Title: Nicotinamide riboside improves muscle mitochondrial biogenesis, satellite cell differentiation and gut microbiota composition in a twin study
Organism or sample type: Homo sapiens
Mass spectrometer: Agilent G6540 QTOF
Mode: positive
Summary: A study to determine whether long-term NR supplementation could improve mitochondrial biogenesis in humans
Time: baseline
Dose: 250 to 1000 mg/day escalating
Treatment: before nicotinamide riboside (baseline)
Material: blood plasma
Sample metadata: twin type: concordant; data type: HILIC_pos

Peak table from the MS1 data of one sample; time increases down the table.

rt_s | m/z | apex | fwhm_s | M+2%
672 | 263.085 | 3.8e2 | 6 | -
672 | 167.153 | 3.8e2 | 10 | -
672 | 352.323 | 6.3e2 | 15 | -
672 | 133.076 | 5.7e2 | 5 | -
672 | 782.572 | 4.4e2 | 6 | -
672 | 406.203 | 3.9e2 | 10 | -
673 | 363.310 | 9.6e2 | 20 | -
673 | 352.318 | 5.5e2 | 9 | -
673 | 344.227 | 5.2e2 | 12 | -
673 | 354.336 | 4.9e2 | 21 | -
673 | 267.171 | 3.9e2 | 12 | -
673 | 316.324 | 7.1e2 | 4 | -
673 | 672.527 | 6.3e2 | 44 | -
673 | 200.164 | 5.9e2 | 25 | -
673 | 440.376 | 5.6e2 | 11 | -
673 | 206.190 | 4.6e2 | 26 | -
673 | 256.225 | 4.3e2 | 6 | -
673 | 369.346 | 4.0e2 | 6 | -
674 | 251.157 | 6.1e2 | 18 | -
674 | 372.346 | 6.0e2 | 15 | -
674 | 470.390 | 5.5e2 | 8 | -
674 | 760.579 | 5.2e2 | 27 | -
674 | 746.561 | 4.4e2 | 21 | -
674 | 466.376 | 4.1e2 | 4 | -
675 | 300.200 | 5.5e2 | 6 | -
675 | 645.495 | 5.1e2 | 23 | -
675 | 356.315 | 4.0e2 | 13 | -
675 | 462.322 | 6.5e2 | 23 | -
675 | 396.354 | 5.9e2 | 7 | -
675 | 224.128 | 5.5e2 | 10 | -
675 | 365.339 | 5.3e2 | 5 | -
675 | 305.265 | 4.3e2 | 9 | -
675 | 423.356 | 3.8e2 | 5 | -
675 | 242.150 | 3.7e2 | 5 | -
676 | 256.264 | 1.1e3 | 6 | -
676 | 410.345 | 4.9e2 | 13 | -
676 | 228.231 | 4.6e2 | 21 | -
676 | 209.165 | 4.1e2 | 7 | -
676 | 513.419 | 1.1e3 | 34 | -
676 | 89.059 | 5.9e2 | 13 | -
676 | 272.259 | 5.8e2 | 4 | -
676 | 392.343 | 4.6e2 | 7 | -
678 | 377.327 | 1.6e3 | 26 | -
678 | 245.194 | 6.9e2 | 12 | -
678 | 230.176 | 5.9e2 | 20 | -
678 | 306.279 | 5.7e2 | 15 | -
678 | 226.122 | 4.7e2 | 14 | -
678 | 172.097 | 4.7e2 | 11 | -
678 | 337.327 | 7.2e2 | 8 | -
679 | 176.144 | 5.9e2 | 16 | -
679 | 288.254 | 5.8e2 | 12 | -
679 | 454.370 | 5.4e2 | 7 | -
679 | 400.304 | 4.8e2 | 18 | -
679 | 199.182 | 4.3e2 | 6 | -
679 | 200.200 | 4.2e2 | 16 | -
679 | 165.111 | 3.8e2 | 11 | -
679 | 208.168 | 3.7e2 | 10 | -
679 | 90.935 | 8.9e2 | 16 | -
679 | 344.226 | 5.7e2 | 6 | -
679 | 123.055 | 5.2e2 | 9 | -
680 | 239.082 | 1.1e3 | 56 | -
680 | 223.217 | 5.1e2 | 27 | -
680 | 242.221 | 4.4e2 | 6 | -
680 | 528.419 | 4.0e2 | 3 | -
681 | 133.078 | 6.9e2 | 6 | -
681 | 185.164 | 4.3e2 | 18 | -
681 | 378.324 | 8.7e2 | 26 | -
681 | 237.233 | 8.5e2 | 20 | -
681 | 758.568 | 6.2e2 | 24 | -
681 | 410.349 | 6.0e2 | 12 | -
681 | 566.569 | 5.2e2 | 24 | -
681 | 407.335 | 4.2e2 | 10 | -
681 | 782.565 | 4.0e2 | 10 | -
682 | 193.143 | 7.2e2 | 7 | -
682 | 266.222 | 6.6e2 | 6 | -
682 | 289.293 | 5.0e2 | 19 | -
682 | 394.166 | 4.5e2 | 17 | -
683 | 290.285 | 7.9e2 | 4 | -
683 | 209.199 | 3.8e2 | 5 | -
683 | 227.173 | 1.7e3 | 16 | -
683 | 112.039 | 5.7e2 | 5 | -
683 | 280.239 | 5.3e2 | 8 | -
684 | 316.321 | 8.4e2 | 13 | -
684 | 347.316 | 5.5e2 | 9 | -
684 | 147.057 | 4.8e2 | 6 | -
684 | 440.383 | 4.5e2 | 6 | -
684 | 454.379 | 4.4e2 | 4 | -
684 | 83.060 | 3.9e2 | 4 | -
684 | 229.199 | 1.0e3 | 27 | -
684 | 131.162 | 6.7e2 | 2 | -
684 | 124.039 | 4.9e2 | 12 | -
684 | 149.023 | 4.6e2 | 13 | -
685 | 138.101 | 6.4e2 | 5 | -
685 | 196.129 | 5.2e2 | 10 | -
685 | 311.185 | 4.3e2 | 6 | -
685 | 171.149 | 4.2e2 | 18 | -
686 | 277.199 | 8.4e2 | 12 | -
686 | 213.143 | 7.3e2 | 13 | -
686 | 234.098 | 7.1e2 | 26 | -
686 | 422.349 | 6.7e2 | 29 | -
